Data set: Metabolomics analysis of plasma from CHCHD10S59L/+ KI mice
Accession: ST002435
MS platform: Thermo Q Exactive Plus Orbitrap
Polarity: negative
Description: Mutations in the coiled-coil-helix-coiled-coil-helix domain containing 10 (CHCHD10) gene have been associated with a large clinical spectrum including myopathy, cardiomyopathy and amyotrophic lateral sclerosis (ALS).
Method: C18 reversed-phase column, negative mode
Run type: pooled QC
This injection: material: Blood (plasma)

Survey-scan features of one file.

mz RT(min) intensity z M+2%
385.224 12.30 2.0e5 - -
403.211 12.30 1.9e5 1 -
229.181 12.31 4.2e5 1 -
291.197 12.31 2.9e5 1 -
359.224 12.31 2.1e5 1 -
387.115 12.31 1.8e5 - -
660.343 12.32 1.8e5 1 -
371.244 12.33 8.3e5 1 -
393.227 12.33 2.2e5 1 -
329.197 12.33 2.0e5 - -
357.229 12.34 7.4e5 1 -
295.228 12.34 3.8e5 1 -
379.211 12.34 2.0e5 - -
445.150 12.34 3.8e5 1 -
118.926 12.34 3.6e5 - -
117.918 12.35 9.0e5 - -
301.239 12.35 4.6e5 1 -
330.900 12.35 1.6e5 - -
716.233 12.35 2.2e5 1 -
648.245 12.36 4.7e5 1 -
340.250 12.37 3.1e5 - -
581.260 12.37 4.5e5 - -
383.242 12.37 4.2e5 1 -
510.254 12.37 4.1e5 1 -
457.333 12.37 3.8e5 1 -
215.165 12.37 2.6e5 - -
451.230 12.37 1.8e5 - -
503.339 12.37 1.7e5 - -
255.197 12.38 3.2e5 1 -
393.250 12.38 5.0e5 1 -
342.265 12.39 9.3e5 1 -
313.182 12.40 3.8e5 1 -
117.924 12.40 3.3e5 - -
307.190 12.40 1.0e6 1 -
344.281 12.40 4.6e5 1 -
445.258 12.40 4.3e5 1 -
375.177 12.40 3.7e5 1 -
337.239 12.40 3.1e5 1 -
381.169 12.40 2.2e5 1 -
513.246 12.40 1.6e5 - -
311.180 12.41 2.2e5 1 -
417.229 12.43 6.1e5 1 -
310.239 12.43 4.5e5 1 -
337.200 12.43 1.9e5 - -
146.960 12.44 5.6e5 - -
385.200 12.44 3.9e5 1 -
555.216 12.45 2.2e5 1 -
291.161 12.45 5.0e5 - -
323.223 12.46 3.5e5 - -
118.926 12.46 2.9e5 - -
513.137 12.46 1.9e5 - -
267.197 12.47 3.9e5 - -
483.306 12.48 2.1e5 - -
339.216 12.48 4.9e5 1 -
369.229 12.49 1.8e5 - -
117.918 12.49 1.1e6 - -
407.204 12.49 2.0e5 - -
719.251 12.50 5.1e5 - -
312.255 12.50 2.6e5 - -
461.214 12.50 2.0e5 - -
399.218 12.50 2.0e5 - -
585.273 12.50 1.7e5 - -
393.227 12.50 7.0e5 1 -
118.926 12.50 3.4e5 - -
309.102 12.50 2.0e5 - -
117.924 12.51 3.5e5 - -
619.290 12.51 3.2e5 - -
848.206 12.51 2.3e5 - -
654.203 12.52 2.0e5 - -
712.231 12.52 7.2e5 1 -
780.219 12.52 4.7e5 - -
640.231 12.53 2.2e5 - -
662.216 12.53 1.9e5 - -
223.110 12.53 1.8e5 - -
100.932 12.54 1.9e5 - -
243.160 12.54 2.1e5 - -
584.277 12.55 7.2e5 - -
281.213 12.55 2.4e5 - -
644.243 12.55 9.6e5 1 -
786.236 12.55 6.2e5 1 -
720.252 12.55 1.7e5 - -
297.207 12.56 3.6e5 - -
572.244 12.56 3.0e5 1 48
443.302 12.56 2.1e5 1 -
261.044 12.56 2.0e5 - -
499.192 12.56 1.8e5 - -
781.222 12.56 1.7e5 - -
393.138 12.56 1.6e5 - -
431.203 12.56 5.6e5 1 -
337.239 12.56 2.2e5 - -
118.926 12.57 3.0e5 - -
854.223 12.57 2.5e5 - -
114.933 12.57 5.8e5 - -
87.007 12.57 2.2e5 - -
267.197 12.58 2.5e5 - -
385.260 12.58 7.6e5 1 -
323.223 12.58 2.1e5 - -
407.242 12.58 2.0e5 - -
279.128 12.59 3.1e5 - -
355.250 12.60 2.3e5 - -
582.341 12.61 2.7e5 - -
335.060 12.61 2.3e5 - -
194.924 12.62 2.5e5 - -
431.244 12.62 2.4e5 1 -
373.224 12.62 1.6e5 - -
361.200 12.63 6.7e5 1 -
146.960 12.63 5.8e5 - -
429.188 12.63 3.2e5 1 -
716.233 12.63 3.2e5 - -
642.228 12.63 2.1e5 - -
649.248 12.63 2.0e5 - -
270.216 12.63 1.6e5 - -
648.245 12.64 6.1e5 - -
100.932 12.64 1.8e5 - -
117.918 12.65 1.0e6 - -
315.197 12.65 1.7e5 - -
499.294 12.65 6.3e5 - -
255.197 12.65 1.9e5 - -
317.213 12.66 4.3e5 1 -
566.278 12.67 3.3e5 - -
339.216 12.67 2.2e5 1 -
333.205 12.67 4.0e5 1 -
311.185 12.67 3.1e5 1 -
545.277 12.67 2.3e5 - -
341.213 12.68 2.2e5 1 -
315.254 12.69 4.0e5 1 -
304.084 12.69 3.0e5 - -
469.365 12.69 2.2e5 1 -
299.920 12.69 1.8e5 - -
514.267 12.71 2.1e5 - -
229.181 12.72 2.1e5 - -
321.205 12.74 3.7e5 1 -
269.213 12.75 9.3e5 1 -
479.203 12.75 2.3e5 - -
411.216 12.75 6.3e5 1 -
315.057 12.76 6.8e5 1 59
337.200 12.76 1.8e5 - -
523.191 12.76 6.4e5 1 -
591.179 12.76 3.1e5 1 -
517.174 12.76 2.4e5 1 -
243.947 12.76 1.9e5 - -
301.218 12.76 1.8e5 - -
355.206 12.76 1.7e5 - -
449.186 12.77 3.3e5 1 -
377.187 12.77 2.0e5 - -
585.162 12.77 1.8e5 - -
255.197 12.77 3.5e5 1 -
100.925 12.78 3.4e5 - -
339.216 12.79 2.0e5 - -
305.189 12.79 3.4e5 1 40
373.177 12.79 2.2e5 1 37
580.288 12.80 1.6e5 - -
437.291 12.80 6.8e5 1 -
459.274 12.80 5.0e5 1 -
527.261 12.80 2.7e5 1 -
114.933 12.80 6.1e5 - -
311.202 12.80 2.1e5 - -
512.300 12.81 8.2e5 1 -
445.260 12.81 2.0e5 1 -
407.242 12.82 1.7e5 - -
385.260 12.83 6.6e5 1 -
157.011 12.84 2.1e5 - -
455.318 12.84 5.5e5 1 8
281.143 12.84 4.2e5 - -
114.933 12.84 6.3e5 - -
114.989 12.84 1.9e5 - -
315.255 12.87 1.7e5 - -
523.305 12.87 1.6e5 1 -
433.219 12.87 2.2e5 1 -
365.231 12.88 4.8e5 - -
380.109 12.88 2.3e5 1 -
561.271 12.88 3.0e5 1 -
397.113 12.88 1.7e5 - -
538.316 12.88 4.4e5 1 -
314.234 12.88 2.1e5 - -
363.216 12.89 5.9e5 1 -
185.118 12.89 3.4e5 - -
431.203 12.90 2.3e5 - -
285.244 12.90 5.7e5 1 -
299.096 12.90 4.1e5 - -
283.228 12.90 3.8e5 - -
328.099 12.90 1.6e5 - -
114.933 12.91 6.8e5 - -
387.216 12.91 2.4e5 1 -
475.307 12.91 2.0e5 1 -
429.302 12.92 2.1e5 1 -
339.216 12.92 1.8e5 - -
271.228 12.92 7.6e5 1 -
556.326 12.92 3.6e5 1 -
117.918 12.93 1.1e6 - -
332.116 12.93 3.1e5 - -
355.197 12.93 2.9e5 - -
345.244 12.93 2.9e5 1 -
166.924 12.93 1.9e5 - -
269.213 12.93 8.7e5 1 -
598.268 12.93 3.8e5 - -
337.200 12.93 1.8e5 - -
421.189 12.94 7.8e5 1 -
321.244 12.94 7.5e5 1 -
654.304 12.94 2.1e5 1 -
